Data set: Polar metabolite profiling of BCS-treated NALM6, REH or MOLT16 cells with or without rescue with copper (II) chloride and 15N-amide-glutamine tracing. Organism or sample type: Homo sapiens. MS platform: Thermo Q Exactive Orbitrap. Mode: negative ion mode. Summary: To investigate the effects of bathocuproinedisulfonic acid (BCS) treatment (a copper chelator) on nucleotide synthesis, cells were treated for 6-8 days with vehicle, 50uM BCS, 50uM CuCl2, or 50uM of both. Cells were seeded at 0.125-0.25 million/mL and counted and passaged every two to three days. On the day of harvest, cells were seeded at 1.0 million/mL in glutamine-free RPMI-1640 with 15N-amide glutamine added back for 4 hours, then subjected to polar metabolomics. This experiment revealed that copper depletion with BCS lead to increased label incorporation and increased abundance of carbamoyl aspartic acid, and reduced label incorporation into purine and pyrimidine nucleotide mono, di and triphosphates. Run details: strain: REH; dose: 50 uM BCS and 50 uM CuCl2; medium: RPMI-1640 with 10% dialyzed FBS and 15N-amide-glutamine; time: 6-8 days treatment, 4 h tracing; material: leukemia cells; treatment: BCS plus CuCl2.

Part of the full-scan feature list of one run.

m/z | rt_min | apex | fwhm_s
322.981 | 3.31 | 9.2e5 | 3
220.020 | 3.31 | 8.7e5 | 3
123.904 | 3.31 | 5.7e5 | 6
71.014 | 3.31 | 3.7e5 | 35
224.979 | 3.31 | 3.7e5 | 3
140.001 | 3.31 | 3.3e5 | 21
392.986 | 3.31 | 3.2e5 | 11
165.994 | 3.31 | 3.1e5 | 22
462.900 | 3.31 | 3.1e5 | 3
492.878 | 3.31 | 2.9e5 | 4
647.990 | 3.31 | 2.5e5 | 4
287.998 | 3.31 | 2.4e5 | 25
139.025 | 3.31 | 2.1e5 | 16
133.996 | 3.31 | 1.7e5 | 10
512.063 | 3.31 | 1.7e5 | 12
161.011 | 3.33 | 7.8e5 | 23
204.977 | 3.33 | 3.5e5 | 18
171.014 | 3.36 | 3.3e5 | 19
443.096 | 3.36 | 2.0e5 | 28
244.946 | 3.38 | 2.4e5 | 7
166.986 | 3.38 | 1.9e5 | 22
152.973 | 3.41 | 2.1e6 | 44
151.965 | 3.41 | 1.3e6 | 40
175.026 | 3.41 | 9.4e5 | 23
168.968 | 3.41 | 6.8e5 | 34
367.018 | 3.41 | 3.9e5 | 4
886.855 | 3.41 | 3.4e5 | 9
85.030 | 3.41 | 3.2e5 | 37
876.864 | 3.41 | 2.8e5 | 9
122.997 | 3.41 | 2.6e5 | 24
245.972 | 3.41 | 2.5e5 | 6
153.990 | 3.41 | 2.3e5 | 9
106.997 | 3.41 | 2.2e5 | 15
444.930 | 3.41 | 2.1e5 | 4
110.038 | 3.41 | 2.0e5 | 7
286.057 | 3.43 | 1.8e5 | 17
122.009 | 3.43 | 1.9e6 | 7
101.025 | 3.43 | 1.4e6 | 6
339.962 | 3.43 | 1.3e6 | 3
220.019 | 3.43 | 1.0e6 | 3
426.914 | 3.43 | 8.3e5 | 7
195.005 | 3.43 | 4.4e5 | 16
152.000 | 3.43 | 4.2e5 | 21
552.937 | 3.43 | 4.0e5 | 7
426.899 | 3.43 | 4.0e5 | 7
290.980 | 3.43 | 3.0e5 | 23
94.996 | 3.43 | 2.8e5 | 12
121.054 | 3.43 | 2.7e5 | 9
136.053 | 3.43 | 2.5e5 | 10
163.064 | 3.43 | 2.5e5 | 7
414.921 | 3.43 | 2.5e5 | 26
179.992 | 3.43 | 2.2e5 | 12
153.961 | 3.43 | 2.1e5 | 6
154.995 | 3.43 | 1.8e5 | 9
295.964 | 3.43 | 1.8e5 | 18
199.962 | 3.43 | 1.7e5 | 7
153.989 | 3.46 | 2.7e5 | 6
211.074 | 3.48 | 4.0e5 | 22
214.973 | 3.51 | 5.4e5 | 28
154.971 | 3.51 | 1.8e5 | 10
448.920 | 3.52 | 2.9e5 | 22
198.978 | 3.53 | 9.3e5 | 26
87.009 | 3.53 | 7.4e5 | 25
260.923 | 3.53 | 6.2e5 | 9
856.881 | 3.53 | 4.5e5 | 7
398.979 | 3.53 | 4.4e5 | 22
152.997 | 3.53 | 2.6e5 | 6
112.014 | 3.53 | 2.0e5 | 13
127.978 | 3.53 | 1.7e5 | 7
446.972 | 3.55 | 1.9e6 | 6
381.971 | 3.55 | 1.0e6 | 6
268.047 | 3.55 | 3.5e5 | 6
414.938 | 3.55 | 2.1e5 | 15
341.957 | 3.55 | 1.8e5 | 6
426.704 | 3.57 | 3.0e5 | 9
427.165 | 3.57 | 2.1e5 | 6
73.030 | 3.58 | 8.3e5 | 17
229.955 | 3.58 | 7.0e5 | 15
115.005 | 3.58 | 6.9e5 | 16
191.021 | 3.58 | 5.6e5 | 20
153.990 | 3.58 | 3.7e5 | 7
92.998 | 3.58 | 3.0e5 | 4
213.964 | 3.58 | 2.3e5 | 15
96.009 | 3.58 | 2.1e5 | 13
367.018 | 3.58 | 2.0e5 | 4
184.896 | 3.58 | 1.8e5 | 13
141.021 | 3.60 | 7.1e5 | 39
124.014 | 3.60 | 2.4e5 | 12
854.883 | 3.63 | 1.4e6 | 23
123.996 | 3.63 | 8.7e5 | 18
83.014 | 3.63 | 4.3e5 | 17
276.981 | 3.63 | 4.0e5 | 25
291.950 | 3.63 | 3.3e5 | 19
140.973 | 3.63 | 2.7e5 | 12
394.760 | 3.63 | 2.3e5 | 3
237.125 | 3.63 | 2.3e5 | 4
84.976 | 3.63 | 2.2e5 | 12
335.947 | 3.63 | 2.1e5 | 12
427.178 | 3.63 | 2.0e5 | 9
152.984 | 3.65 | 4.6e5 | 20
382.984 | 3.65 | 4.1e5 | 22
145.016 | 3.65 | 3.5e5 | 20
426.962 | 3.68 | 8.6e5 | 4
106.997 | 3.68 | 7.8e5 | 9
366.989 | 3.68 | 6.2e5 | 19
153.032 | 3.68 | 3.5e5 | 4
293.953 | 3.68 | 3.3e5 | 8
282.008 | 3.68 | 3.2e5 | 11
340.963 | 3.68 | 2.4e5 | 4
323.982 | 3.68 | 2.2e5 | 4
402.969 | 3.68 | 2.0e5 | 4
228.052 | 3.68 | 1.8e5 | 12
426.968 | 3.69 | 1.0e6 | 16
520.965 | 3.69 | 9.7e5 | 9
411.964 | 3.69 | 9.4e5 | 7
427.169 | 3.69 | 2.9e5 | 4
170.959 | 3.70 | 2.6e6 | 52
114.970 | 3.70 | 1.8e6 | 52
128.966 | 3.70 | 1.5e6 | 36
150.987 | 3.70 | 1.3e6 | 35
192.032 | 3.70 | 1.1e6 | 28
190.971 | 3.70 | 9.3e5 | 16
155.964 | 3.70 | 6.3e5 | 25
92.014 | 3.70 | 6.0e5 | 28
152.997 | 3.70 | 5.2e5 | 6
380.011 | 3.70 | 4.5e5 | 4
198.987 | 3.70 | 3.1e5 | 6
106.737 | 3.70 | 3.0e5 | 23
120.011 | 3.70 | 2.9e5 | 34
286.920 | 3.70 | 2.8e5 | 5
136.006 | 3.72 | 2.4e6 | 47
167.990 | 3.72 | 1.7e6 | 52
153.990 | 3.72 | 8.2e5 | 10
152.984 | 3.72 | 7.5e5 | 6
141.957 | 3.72 | 7.1e5 | 23
139.965 | 3.72 | 7.0e5 | 31
825.909 | 3.72 | 5.0e5 | 6
255.063 | 3.72 | 4.3e5 | 8
108.005 | 3.72 | 4.3e5 | 7
167.960 | 3.72 | 3.8e5 | 17
625.951 | 3.72 | 2.1e5 | 6
243.991 | 3.72 | 2.0e5 | 3
394.756 | 3.75 | 1.0e6 | 3
136.996 | 3.75 | 9.3e5 | 12
200.957 | 3.75 | 9.1e5 | 36
794.938 | 3.75 | 8.3e5 | 7
129.032 | 3.75 | 7.7e5 | 15
165.998 | 3.75 | 7.6e5 | 15
195.005 | 3.75 | 4.4e5 | 6
108.996 | 3.75 | 4.1e5 | 10
381.003 | 3.75 | 2.8e5 | 4
395.168 | 3.77 | 5.7e5 | 3
175.983 | 3.77 | 6.5e5 | 13
290.958 | 3.77 | 6.1e5 | 17
367.007 | 3.79 | 1.0e6 | 20
395.008 | 3.79 | 7.2e5 | 7
168.014 | 3.80 | 7.2e5 | 12
125.999 | 3.80 | 4.1e5 | 7
260.029 | 3.80 | 3.2e5 | 6
277.944 | 3.82 | 1.0e6 | 7
384.944 | 3.82 | 4.6e5 | 4
364.992 | 3.82 | 3.6e5 | 4
183.001 | 3.82 | 1.8e6 | 16
106.997 | 3.82 | 1.6e6 | 4
212.966 | 3.82 | 1.5e6 | 25
257.956 | 3.82 | 1.1e6 | 4
302.967 | 3.82 | 9.3e5 | 17
383.951 | 3.82 | 6.2e5 | 17
108.004 | 3.82 | 4.5e5 | 6
291.950 | 3.82 | 3.6e5 | 6
394.924 | 3.84 | 8.3e5 | 7
395.179 | 3.84 | 8.1e5 | 9
230.947 | 3.84 | 1.6e6 | 31
261.959 | 3.84 | 1.1e6 | 44
187.961 | 3.84 | 6.8e5 | 12
233.978 | 3.84 | 5.8e5 | 8
127.005 | 3.84 | 5.5e5 | 28
231.955 | 3.84 | 5.2e5 | 12
151.995 | 3.84 | 4.7e5 | 13
259.966 | 3.84 | 4.5e5 | 6
245.972 | 3.84 | 4.4e5 | 5
227.011 | 3.86 | 2.0e5 | 6
194.012 | 3.87 | 6.7e5 | 7
291.957 | 3.89 | 2.3e6 | 29
293.968 | 3.89 | 1.7e6 | 14
230.995 | 3.89 | 7.3e5 | 10
141.987 | 3.89 | 6.4e5 | 7
108.977 | 3.89 | 6.0e5 | 6
244.008 | 3.89 | 4.2e5 | 7
261.227 | 3.91 | 5.5e5 | 12
206.991 | 3.94 | 1.8e6 | 9
173.008 | 3.94 | 1.5e6 | 7
153.008 | 3.94 | 1.4e6 | 42
198.015 | 3.94 | 9.3e5 | 9
263.972 | 3.94 | 6.0e5 | 10
138.970 | 3.97 | 2.1e6 | 36
138.993 | 3.97 | 2.0e6 | 6
395.169 | 3.97 | 1.8e6 | 9
394.924 | 3.97 | 1.7e6 | 7
416.948 | 3.97 | 1.3e6 | 8
